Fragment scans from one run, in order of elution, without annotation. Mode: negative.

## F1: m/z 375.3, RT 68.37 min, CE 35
244.2 4
248.9 4
289.9 4
305.7 4
306.5 9
328.8 26
329.8 16
330.7 100
331.8 29
332.7 16
355.3 7
356.2 23
357.2 11
358.1 17
358.9 4
360.3 13
372.2 3
373.4 8

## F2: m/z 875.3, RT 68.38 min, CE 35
625.9 5
668.2 8
710.0 17
727.8 100
805.1 3
806.4 2
826.9 2
828.1 13
828.8 73

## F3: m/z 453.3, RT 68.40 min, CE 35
255.3 3
407.2 100
408.2 14
434.9 7

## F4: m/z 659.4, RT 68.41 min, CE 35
403.0 2
589.8 3
590.9 3
591.9 3
599.3 100
600.3 38
613.1 4
639.2 4
641.2 5

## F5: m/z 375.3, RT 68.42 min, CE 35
276.2 3
289.0 4
306.1 2
306.8 7
328.6 22
329.8 35
330.8 100
331.8 12
332.7 6
355.1 11
356.3 15
357.1 7
358.1 7
359.1 2
375.6 3

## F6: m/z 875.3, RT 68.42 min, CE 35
625.7 4
668.2 13
710.0 29
727.3 15
728.0 100
805.0 3
807.3 2
827.3 3
828.7 92

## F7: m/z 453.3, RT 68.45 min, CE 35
255.2 3
407.2 100
408.2 16
434.9 7

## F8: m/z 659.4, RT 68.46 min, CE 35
590.1 4
592.0 3
599.3 100
600.4 33
611.8 2
613.1 4
639.2 4
641.1 4

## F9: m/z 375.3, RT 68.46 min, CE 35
221.0 2
238.7 3
286.1 2
290.5 2
302.3 2
306.1 3
307.0 2
316.0 4
328.8 22
329.7 31
330.7 100
331.8 22
345.2 2
356.0 19
357.3 8
358.1 6

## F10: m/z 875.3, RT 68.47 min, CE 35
524.9 2
625.8 5
668.1 9
710.1 24
727.8 100
805.2 3
806.2 2
827.2 6
828.7 88

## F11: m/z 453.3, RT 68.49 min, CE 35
255.2 3
407.2 100
408.2 14
434.9 6

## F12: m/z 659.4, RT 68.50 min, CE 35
403.1 2
589.8 5
590.6 3
591.7 4
599.3 100
600.4 37
611.9 3
612.9 3
613.8 2
639.4 3
640.4 4
641.5 4
642.3 2

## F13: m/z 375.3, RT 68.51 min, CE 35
218.9 3
220.7 3
238.8 3
273.9 3
290.9 5
306.0 9
306.9 8
328.9 25
330.1 34
330.7 100
331.8 26
332.8 5
344.3 2
354.8 7
356.4 14
357.6 8
358.4 5
360.0 3

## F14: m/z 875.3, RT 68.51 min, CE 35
524.9 2
625.8 3
668.1 10
709.9 24
727.9 100
805.1 2
828.1 16
828.8 79

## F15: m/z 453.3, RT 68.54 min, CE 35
255.3 3
407.2 100
408.2 14
434.9 7

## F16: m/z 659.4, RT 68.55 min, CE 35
403.1 2
589.9 5
590.9 3
591.9 4
599.3 100
600.3 32
613.0 4
639.1 3
640.1 3
641.1 5
642.3 2

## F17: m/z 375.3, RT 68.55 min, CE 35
214.9 3
221.0 2
282.9 4
291.0 4
306.4 4
328.8 34
330.2 49
330.8 100
331.9 28
332.9 10
353.1 3
355.1 8
356.0 5
357.0 13
358.2 3
359.2 8
373.5 3
375.3 5

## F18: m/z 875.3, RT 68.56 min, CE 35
625.8 5
668.1 11
710.0 29
727.4 23
728.0 95
805.1 3
806.1 3
826.9 2
827.8 10
828.8 100

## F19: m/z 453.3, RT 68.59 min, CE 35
255.3 4
407.2 100
408.1 13
434.9 7

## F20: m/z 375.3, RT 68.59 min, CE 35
238.9 3
305.0 5
306.8 2
328.6 14
329.7 46
330.8 100
331.8 25
332.9 4
340.4 3
355.0 9
356.4 5
357.2 5
358.0 7
359.4 3
373.0 2

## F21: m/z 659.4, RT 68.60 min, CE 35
403.0 3
589.9 6
591.0 2
592.0 3
599.3 100
600.3 34
613.0 4
639.2 4
640.1 2
641.2 5
642.2 3

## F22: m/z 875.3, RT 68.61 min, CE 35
625.8 6
668.1 9
710.0 26
727.8 100
728.7 3
805.1 3
806.1 3
828.0 14
828.8 79

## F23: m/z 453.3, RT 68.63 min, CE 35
255.1 4
407.2 100
408.3 15
434.9 6

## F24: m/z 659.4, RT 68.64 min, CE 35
589.8 4
591.2 3
591.9 2
599.3 100
600.3 35
613.1 5
639.2 6
640.3 3
641.3 3

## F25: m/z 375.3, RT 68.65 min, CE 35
282.8 5
285.4 4
286.5 6
305.8 4
307.0 6
307.6 5
309.4 4
328.7 26
329.9 45
330.8 100
331.7 15
332.8 5
355.0 11
356.1 15
357.0 22
358.1 7
359.1 4
375.4 6

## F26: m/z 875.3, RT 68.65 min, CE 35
625.8 4
668.2 12
710.0 25
727.8 100
827.0 3
828.7 86

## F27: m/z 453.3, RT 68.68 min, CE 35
255.2 3
407.2 100
408.2 17
434.9 6

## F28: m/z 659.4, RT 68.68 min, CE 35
403.0 3
589.8 4
590.8 3
592.0 3
599.3 100
600.3 36
613.1 4
639.2 6
640.4 3
641.4 2

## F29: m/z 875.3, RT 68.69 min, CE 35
625.8 5
668.1 9
709.9 20
727.8 100
827.1 3
828.7 80

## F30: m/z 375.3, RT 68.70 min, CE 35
220.9 2
305.7 5
307.1 3
317.0 4
317.9 3
328.8 13
329.7 16
330.7 100
331.8 21
332.7 6
336.2 2
355.1 18
356.4 13
357.7 8
358.9 3
375.3 6

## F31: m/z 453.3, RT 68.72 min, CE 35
255.2 3
407.2 100
408.2 15
434.9 6

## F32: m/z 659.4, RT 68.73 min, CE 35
589.8 3
590.9 2
591.9 3
599.3 100
600.3 27
613.1 3
639.1 5
640.2 3
641.3 4

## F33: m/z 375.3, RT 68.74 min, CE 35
233.3 2
239.8 2
263.2 2
276.2 2
291.2 6
306.4 6
307.1 5
307.9 3
328.6 22
329.6 51
330.8 100
331.7 26
332.9 4
355.0 26
356.2 20
357.3 10
359.3 5
373.2 7

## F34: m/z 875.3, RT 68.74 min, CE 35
625.8 5
668.2 11
710.0 23
727.8 100
805.1 3
806.1 2
826.9 4
828.1 10
828.8 76

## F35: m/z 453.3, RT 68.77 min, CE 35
255.2 4
407.2 100
408.2 17
434.9 7

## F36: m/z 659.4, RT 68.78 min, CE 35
589.9 4
591.9 3
599.3 100
600.3 31
611.8 2
613.1 4
639.2 6
640.2 2
641.3 3

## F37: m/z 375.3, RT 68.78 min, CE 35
220.9 3
240.0 4
286.5 3
307.0 11
311.8 3
316.9 6
319.0 3
328.9 13
329.9 17
330.8 100
331.8 17
332.8 5
354.0 3
355.0 5
356.0 3
357.1 11
359.0 6
375.4 4

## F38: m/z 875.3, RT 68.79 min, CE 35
524.8 2
625.6 5
668.1 10
710.0 22
727.8 100
728.7 2
826.8 2
828.7 88
829.6 2

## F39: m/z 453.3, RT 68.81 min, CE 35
255.2 4
407.2 100
408.2 16
434.9 7

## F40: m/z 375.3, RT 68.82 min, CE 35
230.9 3
286.6 3
305.7 6
307.0 4
307.8 3
328.6 20
329.6 21
330.7 100
331.9 10
333.0 4
345.8 3
355.2 4
356.4 4
357.4 4
358.9 7
375.4 3

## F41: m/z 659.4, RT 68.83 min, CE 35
590.1 5
599.3 100
600.3 32
611.9 3
613.3 4
639.1 6
640.2 3
641.2 4
642.2 3

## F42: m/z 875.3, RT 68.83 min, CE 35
625.8 5
668.1 9
710.0 22
727.2 8
728.0 100
805.2 3
826.6 2
828.2 16
828.9 64

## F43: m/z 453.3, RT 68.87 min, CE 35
255.2 4
407.2 100
408.2 14
434.9 7

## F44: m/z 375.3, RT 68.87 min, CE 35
238.9 2
286.4 5
306.1 5
306.9 9
309.8 2
312.0 3
316.1 2
319.1 2
328.7 35
329.7 24
330.8 100
331.7 11
332.9 4
354.8 12
356.1 18
357.4 8
358.1 10
360.1 3

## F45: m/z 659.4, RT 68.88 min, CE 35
589.9 4
590.8 3
591.9 5
599.3 100
600.4 35
613.0 4
639.2 5
640.3 3
641.2 5
642.2 3

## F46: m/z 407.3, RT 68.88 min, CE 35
389.2 100
390.2 45

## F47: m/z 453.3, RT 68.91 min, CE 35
255.2 4
407.2 100
408.1 13
434.8 6

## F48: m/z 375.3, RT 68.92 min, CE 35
239.0 3
280.8 4
290.9 5
293.0 3
306.9 10
308.2 5
309.1 4
327.1 8
328.8 25
329.8 28
330.8 100
331.7 30
332.7 5
355.2 6
356.1 7
357.3 5
358.0 4
359.1 6

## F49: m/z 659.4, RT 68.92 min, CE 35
590.0 4
591.0 3
592.0 4
599.3 100
600.3 33
611.8 2
613.0 4
639.1 4
640.1 2
641.2 7
642.2 3

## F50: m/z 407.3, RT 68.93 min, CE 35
389.3 100
390.3 41

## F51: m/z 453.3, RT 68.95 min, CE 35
255.2 4
407.2 100
408.1 14
434.9 7

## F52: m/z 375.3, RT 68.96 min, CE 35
240.0 4
290.8 4
305.9 4
306.9 8
315.0 4
316.8 5
328.9 42
330.1 41
330.8 100
331.7 30
332.7 10
343.1 5
355.0 11
356.2 12
357.2 5
358.1 10
373.3 3
375.1 4

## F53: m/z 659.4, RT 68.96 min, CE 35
403.0 3
589.9 5
590.9 2
592.0 3
599.3 100
600.3 33
611.9 3
613.1 2
614.1 2
639.2 5
640.3 3
641.3 4
642.3 3

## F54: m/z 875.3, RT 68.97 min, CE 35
625.8 5
668.1 11
710.1 20
727.8 100
805.1 2
828.2 20
828.8 63

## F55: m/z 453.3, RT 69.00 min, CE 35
255.3 4
407.2 100
408.2 20
434.9 7

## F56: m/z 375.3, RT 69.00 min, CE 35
171.0 3
286.7 3
305.7 5
306.9 5
315.1 3
317.1 3
328.9 23
330.1 26
330.9 100
331.9 15
333.1 4
345.1 5
355.1 6
356.2 18
357.3 12
358.1 3
359.0 3
372.1 3

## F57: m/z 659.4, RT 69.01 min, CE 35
403.0 2
589.9 5
590.9 3
592.0 3
599.3 100
600.3 35
613.0 3
613.9 2
639.2 6
640.2 2
641.3 5
642.2 2
643.3 2

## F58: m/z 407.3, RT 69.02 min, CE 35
389.2 100
390.2 40

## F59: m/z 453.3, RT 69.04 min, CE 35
255.3 4
407.2 100
408.2 14
434.9 7

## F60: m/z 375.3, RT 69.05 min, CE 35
232.9 3
262.9 3
280.8 4
286.8 7
290.9 4
306.1 3
306.9 9
315.7 5
328.6 18
329.6 24
330.8 100
331.8 24
332.9 7
356.1 19
357.0 9
358.2 6
359.2 5
373.2 5

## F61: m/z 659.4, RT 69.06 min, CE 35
403.0 3
589.8 5
590.8 4
591.9 3
599.3 100
600.3 32
613.2 3
639.2 6
641.3 6
642.3 3

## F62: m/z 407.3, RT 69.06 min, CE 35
389.3 100
390.2 45

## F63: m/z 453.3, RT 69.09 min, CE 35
255.2 3
407.2 100
408.2 14
434.8 7

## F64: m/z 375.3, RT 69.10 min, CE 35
205.1 6
249.2 5
286.6 5
291.1 4
306.0 4
307.0 12
311.2 6
328.8 51
330.0 46
330.8 100
331.9 16
332.9 6
337.3 4
347.1 5
355.0 6
356.1 16
357.2 17
359.3 6

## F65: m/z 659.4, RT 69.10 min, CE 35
589.7 5
590.9 3
591.9 4
599.3 100
600.3 35
612.0 3
613.1 4
639.3 4
640.3 3
641.2 4
642.2 4

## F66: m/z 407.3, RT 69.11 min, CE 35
389.2 100
390.2 41

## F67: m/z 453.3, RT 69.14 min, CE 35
255.2 3
407.2 100
408.3 13
435.0 7

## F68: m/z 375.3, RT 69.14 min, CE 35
286.3 3
305.9 2
306.8 2
310.7 3
328.9 18
329.9 29
330.7 100
331.8 14
332.8 4
355.1 9
356.2 24
357.2 3
358.0 4
358.9 8
375.3 7

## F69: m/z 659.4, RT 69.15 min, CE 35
403.1 3
589.8 6
591.0 2
591.9 3
599.3 100
600.3 34
612.8 3
613.6 3
639.3 5
640.3 4
641.1 5
642.2 3

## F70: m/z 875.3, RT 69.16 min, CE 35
625.8 6
668.1 12
709.9 22
727.8 100
806.2 2
826.8 3
828.7 83

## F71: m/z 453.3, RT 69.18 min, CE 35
255.2 3
407.2 100
408.2 15
434.9 7

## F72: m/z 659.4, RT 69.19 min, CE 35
589.8 3
590.8 4
592.0 3
599.4 100
600.4 38
611.7 2
613.2 3
614.1 2
639.3 4
640.2 2
641.1 5
642.2 2

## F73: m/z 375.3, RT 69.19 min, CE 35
225.9 3
239.4 2
286.9 3
288.8 3
306.2 12
307.2 9
311.3 3
316.8 2
328.8 29
329.9 22
330.8 100
331.7 22
332.9 8
355.0 4
356.2 11
357.1 10
357.9 3
359.2 6

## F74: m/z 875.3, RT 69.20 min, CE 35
625.9 4
668.1 10
710.1 27
727.8 100
805.1 2
826.9 3
828.7 91
